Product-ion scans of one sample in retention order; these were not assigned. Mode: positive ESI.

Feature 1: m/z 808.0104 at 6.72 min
+++ (33-100%): m/z 184.073
+ (0-8%): m/z 185.077; 600.518; 614.182; 760.607; 762.575; 789.624

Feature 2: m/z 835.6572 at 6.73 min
+++ (33-100%): m/z 184.074; 185.076
++ (8-33%): m/z 125.000; 832.958
+ (0-8%): m/z 86.098; 184.856

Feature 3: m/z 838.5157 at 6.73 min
+++ (33-100%): m/z 184.073; 185.076; 835.605
++ (8-33%): m/z 186.077
+ (0-8%): m/z 125.000; 187.081; 653.554

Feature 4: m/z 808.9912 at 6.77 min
+++ (33-100%): m/z 184.074
++ (8-33%): m/z 625.520; 749.515
+ (0-8%): m/z 125.000; 603.530; 806.027

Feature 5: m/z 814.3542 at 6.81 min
+++ (33-100%): m/z 184.073; 185.077
++ (8-33%): m/z 186.078
+ (0-8%): m/z 125.000; 187.082

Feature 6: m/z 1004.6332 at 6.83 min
+++ (33-100%): m/z 810.605
++ (8-33%): m/z 184.074; 1004.635

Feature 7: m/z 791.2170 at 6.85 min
+++ (33-100%): m/z 184.073; 185.076; 787.609
++ (8-33%): m/z 125.000
+ (0-8%): m/z 166.062; 186.076; 524.372; 789.608

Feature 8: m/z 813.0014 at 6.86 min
+++ (33-100%): m/z 184.074
++ (8-33%): m/z 185.077; 186.078
+ (0-8%): m/z 125.000; 810.035

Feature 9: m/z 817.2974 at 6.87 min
+++ (33-100%): m/z 184.071; 506.359; 506.378; 603.531; 788.621
++ (8-33%): m/z 633.540; 799.128; 808.542; 812.606

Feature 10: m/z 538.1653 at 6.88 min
+++ (33-100%): m/z 281.051; 283.049; 505.107; 538.165
++ (8-33%): m/z 147.065; 282.052; 328.963; 417.037; 521.138
+ (0-8%): m/z 148.066; 149.062; 221.084; 223.081; 265.023; 299.066; 301.061; 326.965; 327.965; 342.016; 343.017; 415.038; 416.038

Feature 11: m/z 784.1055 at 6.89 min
+++ (33-100%): m/z 184.074
++ (8-33%): m/z 185.076; 600.533; 765.640
+ (0-8%): m/z 188.789

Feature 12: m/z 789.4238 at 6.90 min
+++ (33-100%): m/z 184.073; 185.077
++ (8-33%): m/z 186.078
+ (0-8%): m/z 125.000; 786.148; 787.153

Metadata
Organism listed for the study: Homo sapiens/Rattus norvegicus
Method: QTOF positive mode
Data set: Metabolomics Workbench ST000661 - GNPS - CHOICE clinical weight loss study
